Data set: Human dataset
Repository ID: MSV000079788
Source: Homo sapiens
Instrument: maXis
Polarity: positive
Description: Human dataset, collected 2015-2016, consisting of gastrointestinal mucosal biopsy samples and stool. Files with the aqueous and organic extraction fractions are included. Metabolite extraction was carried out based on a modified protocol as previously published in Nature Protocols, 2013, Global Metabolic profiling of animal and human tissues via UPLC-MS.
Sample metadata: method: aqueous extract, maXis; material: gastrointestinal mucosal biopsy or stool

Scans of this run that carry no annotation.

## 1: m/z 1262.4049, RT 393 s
{103.0507, 30}
{110.0674, 36}
{120.0772, 96}
{129.0988, 72}
{132.0980, 24}
{136.0726, 100}
{189.1172, 33}
{211.1359, 33}
{213.1559, 29}
{226.1128, 33}
{284.1174, 52}
{302.1988, 29}
{369.2007, 23}
{397.1974, 25}
{631.8114, 28}
{649.5823, 29}
{684.8406, 32}
{685.1043, 34}

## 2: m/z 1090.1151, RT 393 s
{102.0510, 20}
{120.0771, 100}
{129.0989, 79}
{130.1005, 17}
{136.0723, 41}
{187.0665, 17}
{216.0938, 20}
{231.0991, 16}
{259.0977, 24}
{284.1167, 25}
{631.8129, 16}
{716.9228, 17}
{772.9574, 17}
{823.4745, 23}
{823.9801, 17}
{996.5542, 18}
{1047.5739, 22}
{1048.0762, 17}

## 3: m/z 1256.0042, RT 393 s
{110.0679, 27}
{120.0767, 100}
{129.0995, 86}
{132.0989, 28}
{136.0723, 60}
{143.1151, 27}
{183.1430, 26}
{189.1189, 29}
{201.1181, 28}
{226.1494, 25}
{231.1146, 21}
{284.1168, 69}
{397.1989, 21}
{656.5742, 31}
{684.8488, 27}
{685.0944, 25}
{730.8760, 27}
{874.7632, 21}

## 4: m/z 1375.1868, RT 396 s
{110.0717, 34}
{120.0814, 84}
{129.1028, 92}
{136.0759, 100}
{189.1243, 49}
{191.1159, 45}
{201.1221, 56}
{211.1442, 31}
{284.1246, 72}
{656.6033, 35}
{730.8953, 31}
{731.1398, 38}
{731.3887, 42}
{874.7957, 39}
{912.4890, 32}
{912.8154, 36}
{913.1561, 32}
{974.2084, 35}

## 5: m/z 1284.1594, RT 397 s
{110.0714, 23}
{120.0801, 100}
{129.1006, 86}
{136.0760, 36}
{143.1162, 21}
{183.1468, 29}
{189.1216, 32}
{200.1034, 19}
{226.1147, 30}
{226.1570, 24}
{284.1225, 51}
{324.1300, 17}
{397.2041, 18}
{656.5894, 19}
{684.8621, 18}
{713.3716, 18}
{731.1325, 20}
{974.5197, 17}

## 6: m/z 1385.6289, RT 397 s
{110.0708, 43}
{120.0801, 99}
{129.1017, 100}
{132.1005, 27}
{136.0744, 76}
{185.1293, 27}
{189.1225, 51}
{200.1039, 33}
{204.0803, 29}
{213.1592, 32}
{284.1218, 96}
{649.5825, 31}
{684.8547, 54}
{730.8882, 35}
{912.4698, 35}
{913.1365, 47}
{973.8504, 34}
{974.1778, 29}

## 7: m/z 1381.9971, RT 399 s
{120.0800, 100}
{129.1009, 93}
{136.0748, 70}
{137.0767, 26}
{169.0947, 26}
{171.1112, 29}
{189.1232, 80}
{204.0817, 36}
{217.1371, 26}
{226.1553, 25}
{231.0960, 28}
{242.1506, 28}
{284.1226, 53}
{632.0692, 27}
{649.8525, 41}
{684.6086, 32}
{731.1274, 28}
{974.1911, 31}

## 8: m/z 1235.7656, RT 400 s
{103.0572, 21}
{110.0740, 52}
{120.0845, 100}
{129.1072, 68}
{132.1055, 22}
{136.0803, 65}
{167.0845, 19}
{173.1342, 30}
{189.1291, 29}
{191.1234, 28}
{201.1272, 29}
{203.1121, 28}
{284.1353, 46}
{347.1858, 26}
{369.2244, 26}
{631.8428, 21}
{657.1190, 21}
{912.8361, 23}

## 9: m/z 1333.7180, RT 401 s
{104.0568, 33}
{110.0747, 43}
{115.0904, 32}
{120.0845, 82}
{121.0889, 41}
{129.1069, 66}
{132.1063, 35}
{136.0796, 72}
{173.1331, 32}
{183.1538, 33}
{189.1289, 52}
{201.1313, 34}
{226.1617, 46}
{240.1071, 35}
{284.1325, 100}
{628.7622, 32}
{656.6121, 33}
{657.3647, 35}

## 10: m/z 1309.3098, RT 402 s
{103.0596, 30}
{110.0774, 34}
{120.0880, 100}
{129.1100, 74}
{136.0834, 56}
{143.1260, 31}
{167.0922, 23}
{169.1075, 25}
{171.1251, 22}
{191.1289, 31}
{213.1707, 21}
{226.1342, 29}
{284.1429, 50}
{584.7544, 22}
{817.4913, 23}
{912.8751, 42}
{913.1949, 27}
{974.5833, 20}

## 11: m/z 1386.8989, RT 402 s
{110.0759, 31}
{120.0863, 100}
{129.1098, 99}
{136.0826, 55}
{189.1357, 37}
{197.0858, 40}
{201.1365, 38}
{204.0995, 30}
{240.1153, 32}
{284.1425, 95}
{685.4088, 37}
{730.9465, 37}
{731.4487, 34}
{875.1738, 30}
{912.5469, 34}
{912.8865, 44}
{974.2309, 29}
{974.5876, 31}

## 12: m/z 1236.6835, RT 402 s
{102.0606, 22}
{110.0776, 43}
{120.0876, 100}
{129.1079, 56}
{136.0832, 67}
{141.1093, 23}
{143.1276, 28}
{189.1332, 35}
{203.1163, 25}
{226.1678, 23}
{240.1106, 26}
{284.1394, 54}
{656.6350, 21}
{677.6502, 21}
{678.4019, 21}
{684.6460, 23}
{685.4070, 25}
{730.9365, 39}

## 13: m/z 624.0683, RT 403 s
{476.0218, 3}
{478.0173, 8}
{540.0394, 15}
{558.0474, 7}
{622.0666, 100}

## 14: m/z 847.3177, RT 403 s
{110.0778, 63}
{120.0875, 92}
{129.1101, 100}
{130.1123, 26}
{136.0838, 59}
{141.1100, 33}
{159.0987, 53}
{169.1086, 39}
{171.1213, 24}
{185.1425, 33}
{185.1759, 26}
{197.1410, 23}
{201.1020, 33}
{209.1152, 29}
{212.1173, 36}
{237.1505, 26}
{283.1579, 27}
{298.1603, 22}

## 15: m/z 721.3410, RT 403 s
{110.0774, 100}
{120.0879, 37}
{129.1097, 49}
{136.0838, 21}
{141.1104, 16}
{159.0982, 12}
{169.1060, 17}
{173.1370, 10}
{185.1754, 21}
{209.1146, 24}
{212.1149, 12}
{235.1320, 10}
{237.1432, 10}
{238.1330, 10}
{240.1471, 10}
{298.1570, 12}
{467.2119, 12}
{654.3914, 13}

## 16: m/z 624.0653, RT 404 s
{393.9925, 4}
{456.0111, 4}
{476.0196, 4}
{478.0143, 7}
{540.0359, 15}
{558.0466, 4}
{622.0634, 100}

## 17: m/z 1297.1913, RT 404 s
{110.0764, 30}
{120.0870, 83}
{129.1084, 91}
{136.0830, 100}
{143.1252, 41}
{152.0674, 33}
{185.1027, 32}
{189.1337, 62}
{226.1303, 56}
{244.1015, 33}
{284.1377, 71}
{333.1777, 32}
{397.2318, 40}
{684.8834, 37}
{713.1778, 34}
{730.9280, 48}
{731.4357, 37}
{731.6931, 35}

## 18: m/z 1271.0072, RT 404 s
{120.0874, 79}
{129.1088, 100}
{136.0822, 43}
{152.0644, 23}
{169.1035, 29}
{173.1411, 22}
{183.1181, 24}
{189.1294, 25}
{197.1415, 22}
{226.1306, 23}
{284.1400, 61}
{584.9451, 37}
{628.5846, 24}
{631.8521, 24}
{684.9072, 25}
{704.4077, 24}
{730.9423, 25}
{912.5240, 24}

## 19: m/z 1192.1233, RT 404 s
{110.0774, 34}
{120.0871, 100}
{129.1087, 56}
{136.0830, 79}
{143.1261, 34}
{189.1336, 47}
{191.1288, 29}
{216.1115, 24}
{226.1292, 21}
{229.1260, 28}
{266.1752, 29}
{284.1368, 78}
{397.2321, 24}
{656.3776, 34}
{656.8822, 33}
{684.8990, 38}
{685.1635, 29}
{730.7100, 24}

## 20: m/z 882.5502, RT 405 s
{110.0742, 56}
{120.0836, 89}
{129.1060, 100}
{136.0800, 51}
{159.0946, 48}
{166.0661, 30}
{186.1278, 19}
{187.1495, 19}
{201.1258, 34}
{209.1082, 19}
{212.1107, 19}
{213.0935, 23}
{231.1077, 22}
{237.1391, 47}
{259.1156, 23}
{292.1357, 25}
{315.1688, 18}
{430.2473, 18}

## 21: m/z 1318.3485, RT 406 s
{101.0712, 32}
{110.0744, 56}
{120.0846, 100}
{129.1062, 77}
{132.1049, 31}
{136.0773, 73}
{138.0594, 29}
{152.0614, 33}
{199.1251, 26}
{226.1234, 29}
{239.1287, 29}
{284.1304, 42}
{427.2474, 28}
{656.8505, 30}
{684.6180, 33}
{684.8817, 26}
{730.9090, 36}
{912.8407, 27}

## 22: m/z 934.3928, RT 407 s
{110.0720, 88}
{120.0826, 57}
{129.1041, 100}
{136.0774, 68}
{156.0782, 28}
{166.0643, 34}
{169.1003, 20}
{183.1143, 22}
{185.1656, 24}
{201.1253, 29}
{209.1043, 25}
{213.0903, 41}
{237.1387, 72}
{251.1574, 24}
{284.1293, 41}
{350.2245, 27}
{451.2679, 21}
{484.2478, 25}

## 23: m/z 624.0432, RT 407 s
{393.9761, 4}
{455.9926, 4}
{477.9971, 5}
{540.0138, 14}
{558.0239, 5}
{622.0390, 100}

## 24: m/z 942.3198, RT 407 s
{102.0567, 20}
{110.0728, 84}
{120.0829, 90}
{129.1044, 100}
{136.0777, 53}
{169.1337, 20}
{185.1693, 23}
{186.1262, 20}
{209.1059, 21}
{210.1434, 20}
{213.0898, 25}
{216.1030, 19}
{227.1068, 23}
{237.1415, 29}
{240.1329, 19}
{277.1216, 23}
{292.1332, 22}
{650.8757, 20}

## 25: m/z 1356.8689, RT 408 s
{101.0745, 29}
{120.0833, 100}
{129.1042, 72}
{136.0764, 71}
{152.0595, 38}
{189.1262, 31}
{204.0875, 26}
{249.1652, 30}
{284.1258, 99}
{656.3402, 28}
{656.5980, 44}
{684.8782, 31}
{685.1252, 29}
{685.3544, 26}
{731.1432, 27}
{731.4144, 30}
{875.1400, 30}
{950.8680, 32}

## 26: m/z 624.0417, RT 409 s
{393.9751, 4}
{475.9990, 3}
{477.9946, 5}
{540.0127, 14}
{558.0229, 5}
{622.0377, 100}

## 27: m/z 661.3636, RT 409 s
{110.0723, 100}
{120.0831, 77}
{129.1042, 50}
{130.0673, 19}
{136.0777, 61}
{156.0792, 21}
{159.0942, 34}
{166.0618, 22}
{185.1301, 22}
{209.1053, 34}
{209.1428, 26}
{211.1130, 19}
{213.0905, 27}
{220.1106, 22}
{237.1360, 35}
{240.1367, 22}
{251.1495, 28}
{284.1299, 19}

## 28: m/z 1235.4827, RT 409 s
{110.0709, 34}
{120.0834, 68}
{129.1041, 100}
{136.0776, 47}
{143.1194, 24}
{185.0950, 24}
{189.1237, 43}
{191.1204, 20}
{201.1236, 20}
{226.1241, 23}
{284.1306, 45}
{397.2098, 21}
{656.3547, 31}
{677.8649, 24}
{684.6234, 22}
{684.8701, 28}
{685.1205, 20}
{913.1609, 20}

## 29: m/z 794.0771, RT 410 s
{110.0708, 100}
{120.0804, 83}
{129.1015, 96}
{136.0754, 73}
{159.0905, 43}
{166.0598, 27}
{171.1140, 20}
{181.1044, 21}
{186.1257, 33}
{209.1001, 21}
{209.1380, 23}
{213.0871, 24}
{226.1540, 20}
{235.1091, 24}
{237.1335, 44}
{251.1514, 22}
{266.1588, 25}
{350.2156, 26}

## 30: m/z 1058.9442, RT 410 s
{110.0727, 58}
{120.0800, 70}
{129.1031, 100}
{138.0557, 57}
{143.1184, 48}
{156.0793, 42}
{168.0661, 51}
{169.0936, 44}
{171.0749, 36}
{183.1481, 47}
{187.0920, 45}
{204.0879, 38}
{213.0879, 45}
{222.1217, 45}
{237.1347, 89}
{284.1239, 73}
{366.1407, 38}
{626.8053, 41}
